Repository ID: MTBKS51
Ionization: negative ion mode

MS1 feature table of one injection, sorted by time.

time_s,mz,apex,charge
819,102.951,1.2e1,-
819,309.172,4.1e0,-
820,928.468,1.7e1,-
820,128.930,7.1e0,-
820,127.868,6.1e0,-
820,206.976,6.1e0,-
820,199.804,5.1e0,-
820,311.176,1.6e1,-
821,199.850,2.6e1,-
821,118.931,9.1e0,-
821,241.798,6.1e0,-
821,714.202,4.1e0,-
821,270.862,1.0e1,-
822,727.404,5.1e0,-
822,1616.847,3.0e0,-
822,163.864,8.4e0,-
822,162.986,6.1e0,-
823,485.283,4.2e1,-
823,102.944,1.8e1,-
823,171.877,6.1e0,-
823,265.147,6.7e0,-
824,405.266,2.3e1,-
824,200.860,1.9e1,-
824,112.987,1.3e1,-
825,170.834,2.5e1,-
825,137.007,2.2e1,-
825,353.199,1.5e1,-
825,117.928,4.1e1,-
825,197.851,8.8e0,-
826,142.941,9.1e0,-
827,123.905,1.4e1,-
827,308.757,9.1e0,-
827,199.794,3.7e0,-
828,834.481,5.1e0,-
828,738.419,3.0e1,-
828,136.890,2.4e1,-
829,216.853,2.0e1,-
829,486.284,1.4e1,-
829,176.827,4.1e0,-
830,114.936,1.9e1,-
830,172.873,1.4e1,-
830,325.185,2.7e1,-
830,112.983,1.1e1,-
830,155.864,5.1e0,-
831,738.408,3.2e1,-
831,125.932,2.2e1,-
831,197.808,9.1e0,-
831,191.850,3.0e0,-
831,167.863,6.1e0,-
831,267.785,4.1e0,-
832,132.867,4.1e0,-
832,125.928,2.2e1,-
832,183.859,8.1e0,-
833,344.878,6.1e0,-
833,160.837,5.1e0,-
833,150.904,3.0e0,-
833,447.254,2.9e1,-
833,691.401,1.6e1,-
834,118.932,1.5e1,-
834,485.289,3.8e1,-
834,206.974,1.0e1,-
834,401.792,5.5e0,-
835,136.889,2.1e1,-
835,137.007,1.7e1,-
835,272.789,1.1e1,-
835,476.195,3.0e0,-
835,141.917,3.0e0,-
835,112.981,8.3e0,-
835,174.825,6.9e0,-
835,157.938,4.1e0,-
836,200.853,2.5e1,-
836,496.718,9.1e0,-
836,216.848,1.5e1,-
836,161.871,9.1e0,-
836,128.927,8.4e0,-
836,418.789,7.1e0,-
837,125.875,1.2e1,-
837,207.836,4.1e0,-
837,486.286,1.3e1,-
837,169.878,8.9e0,-
838,114.933,1.9e1,-
838,293.178,1.3e1,-
838,782.423,9.1e0,-
838,263.170,5.1e0,-
839,448.239,6.1e0,-
839,117.926,3.8e1,-
839,135.894,7.1e0,-
839,162.985,6.1e0,-
840,200.859,2.6e1,-
840,172.876,7.1e0,-
840,136.893,2.5e1,-
840,144.920,2.2e1,-
841,738.414,1.1e1,-
841,265.158,5.2e0,-
841,341.712,4.1e0,-
841,325.186,3.2e1,-
841,125.929,2.5e1,-
841,183.012,9.5e0,-
842,447.257,2.5e1,-
842,216.853,1.6e1,-
842,421.239,1.6e1,-
842,112.987,1.1e1,-
842,777.483,1.6e1,-
842,197.800,5.5e0,-
843,293.183,1.5e1,-
843,270.867,9.1e0,-
843,405.269,2.4e1,-
843,136.897,1.7e1,-
843,102.931,1.1e1,-
843,715.502,5.1e0,-
844,170.836,1.6e1,-
844,983.546,1.9e1,-
844,101.931,1.7e1,-
845,781.447,1.7e1,-
846,117.929,4.0e1,-
846,737.412,2.6e1,-
846,824.489,1.1e1,-
847,485.279,2.9e1,-
847,216.846,1.4e1,-
848,114.937,2.5e1,-
848,136.894,2.2e1,-
848,120.897,9.1e0,-
848,123.900,8.1e0,-
848,141.924,5.1e0,-
849,775.436,1.1e1,-
849,270.859,6.1e0,-
849,793.475,2.9e1,-
849,118.924,2.1e1,-
849,983.547,1.7e1,-
849,113.923,1.3e1,-
849,135.895,8.3e0,-
850,486.276,1.3e1,-
850,201.856,1.0e1,-
850,825.519,1.0e1,-
850,208.826,1.0e1,-
850,830.444,4.1e0,-
851,984.532,1.1e1,-
851,448.263,7.1e0,-
852,137.009,1.8e1,-
852,136.890,3.2e1,-
852,208.823,1.4e1,-
853,637.164,9.1e0,-
853,779.500,1.1e1,-
853,197.801,8.3e0,-
853,840.469,8.0e0,-
854,125.931,2.6e1,-
854,195.811,8.2e0,-
854,199.850,3.6e1,-
855,485.284,4.2e1,-
855,447.247,2.6e1,-
855,824.474,1.4e1,-
855,125.899,1.4e1,-
855,170.835,1.7e1,-
855,128.930,8.1e0,-
855,751.407,7.1e0,-
855,164.843,4.1e0,-
856,823.485,3.1e1,-
856,353.201,1.9e1,-
856,775.458,1.4e1,-
856,779.480,8.1e0,-
856,180.869,6.1e0,-
857,102.945,1.9e1,-
857,159.879,7.1e0,-
857,162.838,7.5e0,-
858,113.927,2.0e1,-
858,983.546,1.5e1,-
858,813.446,8.7e0,-
858,183.859,7.9e0,-
858,481.319,7.1e0,-
858,713.171,1.5e1,-
859,197.856,1.1e1,-
860,123.906,7.8e0,-
861,967.569,2.2e1,-
861,172.830,1.7e1,-
861,274.793,1.2e1,-
861,189.849,8.1e0,-
862,485.291,3.4e1,-
863,125.894,9.1e0,-
863,637.172,9.5e0,-
863,141.927,7.1e0,-
864,125.924,2.2e1,-
864,170.836,1.5e1,-
864,176.867,1.1e1,-
864,1013.562,9.1e0,-
864,128.928,5.6e0,-
866,144.923,3.6e1,-
866,653.263,2.4e1,-
866,160.849,5.1e0,-
866,125.929,3.4e1,-
866,967.559,1.1e1,-
866,120.904,1.1e1,-
867,869.383,5.1e0,-
867,136.894,2.7e1,-
867,200.854,2.4e1,-
867,101.928,1.4e1,-
867,118.898,1.1e1,-
867,123.901,8.1e0,-
868,114.932,1.9e1,-
868,793.458,8.1e0,-
869,339.209,6.8e0,-
869,968.542,6.1e0,-
869,199.854,3.9e1,-
871,119.913,8.0e0,-
871,163.865,5.1e0,-
872,1011.545,1.4e1,-
872,300.873,8.1e0,-
872,296.786,4.1e0,-
873,112.986,1.4e1,-
873,447.258,2.3e1,-
873,201.863,1.4e1,-
873,656.409,1.1e1,-
873,160.848,5.1e0,-
874,777.476,3.1e1,-
874,421.227,2.1e1,-
874,293.171,1.7e1,-
874,104.930,6.1e0,-
874,142.945,7.0e0,-
875,200.854,3.2e1,-
875,137.009,1.7e1,-
876,208.827,1.5e1,-
876,123.907,1.2e1,-
876,172.837,1.4e1,-
876,159.875,5.8e0,-
877,144.920,3.5e1,-
877,839.478,1.2e1,-
877,112.988,1.1e1,-
878,655.424,2.5e1,-
878,421.237,2.2e1,-
879,1011.557,1.9e1,-
879,713.417,4.1e0,-
880,822.478,3.3e1,-
880,925.265,9.8e0,-
880,120.895,9.1e0,-
880,236.809,7.1e0,-
880,191.853,7.1e0,-
880,485.276,3.0e1,-
880,102.935,1.7e1,-
880,274.798,1.4e1,-
880,189.856,1.0e1,-
881,447.246,1.9e1,-
881,174.864,2.6e1,-
881,101.930,2.1e1,-
882,823.487,2.5e1,-
882,200.861,3.4e1,-
882,137.006,1.3e1,-
883,136.895,3.2e1,-
883,681.293,1.5e1,-
883,234.819,1.5e1,-
883,118.901,8.0e0,-
883,159.874,7.1e0,-
883,896.466,5.1e0,-
884,485.284,3.1e1,-
884,409.243,1.8e1,-
884,719.447,1.2e1,-
884,637.161,9.1e0,-
884,272.805,6.7e0,-
884,276.789,1.4e1,-
885,421.223,2.4e1,-
885,294.188,1.1e1,-
885,925.232,1.0e1,-
885,1012.561,1.0e1,-
886,263.165,9.1e0,-
886,813.457,9.1e0,-
886,123.897,7.6e0,-
886,713.188,1.6e1,-
887,766.440,3.2e1,-
887,201.853,1.6e1,-
888,102.935,2.5e1,-
888,447.260,1.4e1,-
888,265.149,7.8e0,-
888,200.854,3.9e1,-
888,112.983,1.8e1,-
889,1011.560,1.7e1,-
889,208.827,1.2e1,-
890,406.269,1.8e1,-
890,263.157,1.3e1,-
890,176.854,1.1e1,-
890,699.491,8.1e0,-
891,822.465,2.4e1,-
891,925.219,1.5e1,-
891,374.732,8.1e0,-
891,234.822,2.0e1,-
892,162.836,6.1e0,-
892,135.897,1.2e1,-
892,145.924,9.1e0,-
892,153.877,6.1e0,-
893,172.836,1.3e1,-
894,123.904,1.4e1,-
894,169.884,9.5e0,-
894,137.008,9.1e0,-
894,682.528,6.1e0,-
894,136.891,3.6e1,-
894,447.249,1.2e1,-
896,102.931,1.8e1,-
896,183.854,7.1e0,-
896,114.938,2.9e1,-
897,216.857,3.3e1,-
897,197.853,1.7e1,-
897,128.927,7.1e0,-
898,216.852,2.8e1,-
898,208.824,1.6e1,-
898,925.254,1.0e1,-
898,145.922,8.1e0,-
898,169.872,8.1e0,-
899,136.894,3.7e1,-
899,700.466,8.1e0,-
899,293.178,4.2e1,1
899,805.467,3.0e1,-
899,713.185,1.9e1,-
900,174.868,2.9e1,-
900,397.224,1.1e1,-
900,344.860,8.7e0,-
901,485.281,3.0e1,-
901,274.794,2.0e1,-
904,949.548,2.3e1,1
904,925.234,1.4e1,-
904,283.780,1.1e1,-
905,136.890,3.4e1,-
905,779.485,2.3e1,-
905,210.825,1.3e1,-
905,291.198,1.0e1,-
906,292.786,1.3e1,-
906,813.458,2.9e1,-
906,172.866,1.5e1,-
907,290.788,1.5e1,-
907,276.788,2.0e1,-
907,135.898,1.4e1,-
908,112.987,2.8e1,-
908,183.858,1.4e1,-
908,125.897,9.1e0,-
908,341.715,1.0e1,-
909,208.824,2.0e1,-
909,123.905,1.2e1,-
909,814.466,2.3e1,-
910,951.568,3.6e1,-
910,809.488,2.6e1,-
910,160.920,9.9e0,-
911,114.933,3.7e1,-
911,234.820,2.9e1,-
911,210.821,2.0e1,-
911,963.354,1.1e1,-
911,184.866,2.6e1,-
911,998.551,2.0e1,-
911,447.249,9.1e0,-
912,272.791,2.0e1,-
912,276.780,1.9e1,-
912,697.497,1.1e1,-
913,274.790,3.3e1,-
913,695.402,1.4e1,-
913,201.855,2.8e1,-
913,396.259,1.5e1,-
913,879.454,1.1e1,-
914,374.708,2.0e1,-
914,167.866,1.9e1,-
914,135.899,1.6e1,-
914,183.855,1.1e1,-
915,136.893,3.9e1,-
916,421.232,3.1e1,-
916,197.855,1.9e1,-
916,341.723,1.5e1,-
916,208.828,2.8e1,-
917,699.478,1.4e1,-
917,715.452,1.0e1,-
917,135.895,1.0e1,-
918,201.859,2.9e1,-
919,996.552,2.4e1,-
919,1067.486,1.6e1,-
919,806.476,3.0e1,-
919,112.983,2.6e1,-
919,778.492,2.2e1,-
919,184.861,2.1e1,-
919,465.319,1.6e1,-
919,923.490,1.6e1,-
920,183.853,1.6e1,-
920,390.707,1.3e1,-
920,123.904,1.1e1,-
920,278.796,9.5e0,-
920,995.544,2.9e1,-
920,823.489,2.8e1,-
920,102.932,1.7e1,-
920,234.817,1.5e1,-
921,174.867,3.3e1,-
921,263.162,1.8e1,-
921,176.867,1.6e1,-
921,214.860,1.1e1,-
921,123.900,7.1e0,-
921,176.860,1.6e1,-
922,485.286,3.0e1,-
922,172.867,1.4e1,-
922,118.929,3.6e1,-
922,283.780,1.6e1,-
922,160.919,9.1e0,-
923,925.226,1.7e1,-
923,316.779,1.7e1,-
923,167.867,1.3e1,-
923,479.349,7.2e0,-
923,276.782,1.9e1,-
923,118.899,7.3e0,-
924,637.149,1.3e1,-
924,796.504,9.1e0,-
